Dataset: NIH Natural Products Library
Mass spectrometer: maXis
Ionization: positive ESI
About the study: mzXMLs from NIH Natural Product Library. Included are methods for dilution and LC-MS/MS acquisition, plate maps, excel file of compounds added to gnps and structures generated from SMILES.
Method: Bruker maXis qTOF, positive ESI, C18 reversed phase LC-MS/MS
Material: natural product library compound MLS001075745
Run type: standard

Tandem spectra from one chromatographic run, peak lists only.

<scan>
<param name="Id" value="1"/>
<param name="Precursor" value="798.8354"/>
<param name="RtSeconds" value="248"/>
<peakList>
  <Peak mz="163.9841" RelativeIntensity="6"/>
  <Peak mz="174.0667" RelativeIntensity="5"/>
  <Peak mz="256.7706" RelativeIntensity="6"/>
  <Peak mz="410.0473" RelativeIntensity="96"/>
  <Peak mz="411.0471" RelativeIntensity="22"/>
  <Peak mz="412.0421" RelativeIntensity="100"/>
  <Peak mz="412.8461" RelativeIntensity="5"/>
  <Peak mz="413.0439" RelativeIntensity="20"/>
  <Peak mz="457.1629" RelativeIntensity="6"/>
  <Peak mz="670.8687" RelativeIntensity="5"/>
</peakList>
</scan>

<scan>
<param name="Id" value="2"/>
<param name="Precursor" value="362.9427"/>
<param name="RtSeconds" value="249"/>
<peakList>
  <Peak mz="101.9507" RelativeIntensity="9"/>
  <Peak mz="145.9595" RelativeIntensity="9"/>
  <Peak mz="159.9744" RelativeIntensity="8"/>
  <Peak mz="172.9028" RelativeIntensity="9"/>
  <Peak mz="172.9554" RelativeIntensity="100"/>
  <Peak mz="173.9576" RelativeIntensity="16"/>
  <Peak mz="174.9527" RelativeIntensity="33"/>
  <Peak mz="176.0599" RelativeIntensity="11"/>
  <Peak mz="257.1579" RelativeIntensity="10"/>
  <Peak mz="334.8601" RelativeIntensity="8"/>
</peakList>
</scan>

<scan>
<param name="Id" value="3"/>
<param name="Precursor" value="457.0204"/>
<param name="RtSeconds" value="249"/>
<peakList>
  <Peak mz="145.0497" RelativeIntensity="20"/>
  <Peak mz="169.0519" RelativeIntensity="22"/>
  <Peak mz="211.0826" RelativeIntensity="100"/>
  <Peak mz="212.0875" RelativeIntensity="25"/>
  <Peak mz="213.0948" RelativeIntensity="24"/>
  <Peak mz="217.0764" RelativeIntensity="23"/>
  <Peak mz="254.0953" RelativeIntensity="19"/>
  <Peak mz="255.0867" RelativeIntensity="19"/>
  <Peak mz="266.0943" RelativeIntensity="21"/>
  <Peak mz="352.7049" RelativeIntensity="18"/>
</peakList>
</scan>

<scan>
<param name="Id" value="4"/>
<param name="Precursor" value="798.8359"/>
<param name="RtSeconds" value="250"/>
<peakList>
  <Peak mz="213.1031" RelativeIntensity="11"/>
  <Peak mz="254.1000" RelativeIntensity="7"/>
  <Peak mz="339.2964" RelativeIntensity="8"/>
  <Peak mz="410.0442" RelativeIntensity="79"/>
  <Peak mz="411.0485" RelativeIntensity="32"/>
  <Peak mz="412.0439" RelativeIntensity="100"/>
  <Peak mz="412.1228" RelativeIntensity="7"/>
  <Peak mz="413.0449" RelativeIntensity="26"/>
  <Peak mz="457.1726" RelativeIntensity="17"/>
  <Peak mz="458.1746" RelativeIntensity="11"/>
</peakList>
</scan>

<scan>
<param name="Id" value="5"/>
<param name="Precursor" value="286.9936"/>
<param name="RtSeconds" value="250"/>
<peakList>
  <Peak mz="117.8886" RelativeIntensity="51"/>
  <Peak mz="123.0424" RelativeIntensity="100"/>
  <Peak mz="131.0628" RelativeIntensity="54"/>
  <Peak mz="146.0630" RelativeIntensity="54"/>
  <Peak mz="163.0527" RelativeIntensity="52"/>
  <Peak mz="179.0352" RelativeIntensity="92"/>
  <Peak mz="180.0331" RelativeIntensity="50"/>
  <Peak mz="198.9253" RelativeIntensity="53"/>
  <Peak mz="245.0949" RelativeIntensity="51"/>
  <Peak mz="263.2902" RelativeIntensity="54"/>
</peakList>
</scan>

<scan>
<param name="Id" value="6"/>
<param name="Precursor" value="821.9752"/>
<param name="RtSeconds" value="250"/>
<peakList>
  <Peak mz="189.0977" RelativeIntensity="26"/>
  <Peak mz="217.0943" RelativeIntensity="44"/>
  <Peak mz="235.1064" RelativeIntensity="30"/>
  <Peak mz="388.0697" RelativeIntensity="55"/>
  <Peak mz="390.0598" RelativeIntensity="37"/>
  <Peak mz="435.1895" RelativeIntensity="100"/>
  <Peak mz="436.1893" RelativeIntensity="44"/>
  <Peak mz="439.1595" RelativeIntensity="22"/>
  <Peak mz="457.1721" RelativeIntensity="81"/>
  <Peak mz="458.1848" RelativeIntensity="47"/>
</peakList>
</scan>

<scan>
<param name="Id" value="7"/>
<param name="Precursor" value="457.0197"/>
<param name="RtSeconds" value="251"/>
<peakList>
  <Peak mz="185.0970" RelativeIntensity="19"/>
  <Peak mz="211.0847" RelativeIntensity="100"/>
  <Peak mz="211.1619" RelativeIntensity="18"/>
  <Peak mz="212.0893" RelativeIntensity="33"/>
  <Peak mz="215.0493" RelativeIntensity="20"/>
  <Peak mz="254.1024" RelativeIntensity="45"/>
  <Peak mz="255.1021" RelativeIntensity="27"/>
  <Peak mz="290.0753" RelativeIntensity="18"/>
  <Peak mz="340.1369" RelativeIntensity="22"/>
  <Peak mz="392.4843" RelativeIntensity="23"/>
</peakList>
</scan>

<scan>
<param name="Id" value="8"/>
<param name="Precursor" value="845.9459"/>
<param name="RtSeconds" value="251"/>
<peakList>
  <Peak mz="211.0824" RelativeIntensity="6"/>
  <Peak mz="410.0472" RelativeIntensity="10"/>
  <Peak mz="412.0414" RelativeIntensity="7"/>
  <Peak mz="457.1728" RelativeIntensity="100"/>
  <Peak mz="458.1760" RelativeIntensity="25"/>
  <Peak mz="459.1796" RelativeIntensity="8"/>
</peakList>
</scan>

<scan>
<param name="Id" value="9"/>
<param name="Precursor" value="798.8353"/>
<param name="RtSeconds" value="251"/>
<peakList>
  <Peak mz="213.0981" RelativeIntensity="4"/>
  <Peak mz="410.0460" RelativeIntensity="100"/>
  <Peak mz="411.0486" RelativeIntensity="19"/>
  <Peak mz="412.0445" RelativeIntensity="95"/>
  <Peak mz="413.0490" RelativeIntensity="11"/>
  <Peak mz="414.0463" RelativeIntensity="4"/>
</peakList>
</scan>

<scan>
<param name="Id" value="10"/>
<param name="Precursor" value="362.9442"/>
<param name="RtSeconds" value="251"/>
<peakList>
  <Peak mz="133.0528" RelativeIntensity="6"/>
  <Peak mz="144.9612" RelativeIntensity="12"/>
  <Peak mz="172.9559" RelativeIntensity="100"/>
  <Peak mz="173.9589" RelativeIntensity="8"/>
  <Peak mz="174.8452" RelativeIntensity="6"/>
  <Peak mz="174.9520" RelativeIntensity="34"/>
  <Peak mz="182.9075" RelativeIntensity="7"/>
  <Peak mz="211.9261" RelativeIntensity="7"/>
  <Peak mz="323.0501" RelativeIntensity="6"/>
  <Peak mz="347.0616" RelativeIntensity="6"/>
</peakList>
</scan>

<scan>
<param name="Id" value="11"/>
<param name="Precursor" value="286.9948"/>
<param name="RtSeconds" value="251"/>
<peakList>
  <Peak mz="95.0468" RelativeIntensity="40"/>
  <Peak mz="123.0467" RelativeIntensity="68"/>
  <Peak mz="135.0408" RelativeIntensity="60"/>
  <Peak mz="142.0833" RelativeIntensity="38"/>
  <Peak mz="179.0311" RelativeIntensity="100"/>
  <Peak mz="223.2427" RelativeIntensity="38"/>
  <Peak mz="232.0286" RelativeIntensity="36"/>
  <Peak mz="232.0862" RelativeIntensity="38"/>
  <Peak mz="246.0778" RelativeIntensity="39"/>
  <Peak mz="284.2842" RelativeIntensity="42"/>
</peakList>
</scan>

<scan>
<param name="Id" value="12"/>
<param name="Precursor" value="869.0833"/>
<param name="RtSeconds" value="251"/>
<peakList>
  <Peak mz="158.8741" RelativeIntensity="22"/>
  <Peak mz="276.0560" RelativeIntensity="25"/>
  <Peak mz="410.0590" RelativeIntensity="37"/>
  <Peak mz="412.0516" RelativeIntensity="67"/>
  <Peak mz="413.0508" RelativeIntensity="23"/>
  <Peak mz="435.1980" RelativeIntensity="100"/>
  <Peak mz="436.1897" RelativeIntensity="59"/>
  <Peak mz="457.1579" RelativeIntensity="35"/>
  <Peak mz="477.1205" RelativeIntensity="23"/>
  <Peak mz="518.1357" RelativeIntensity="21"/>
</peakList>
</scan>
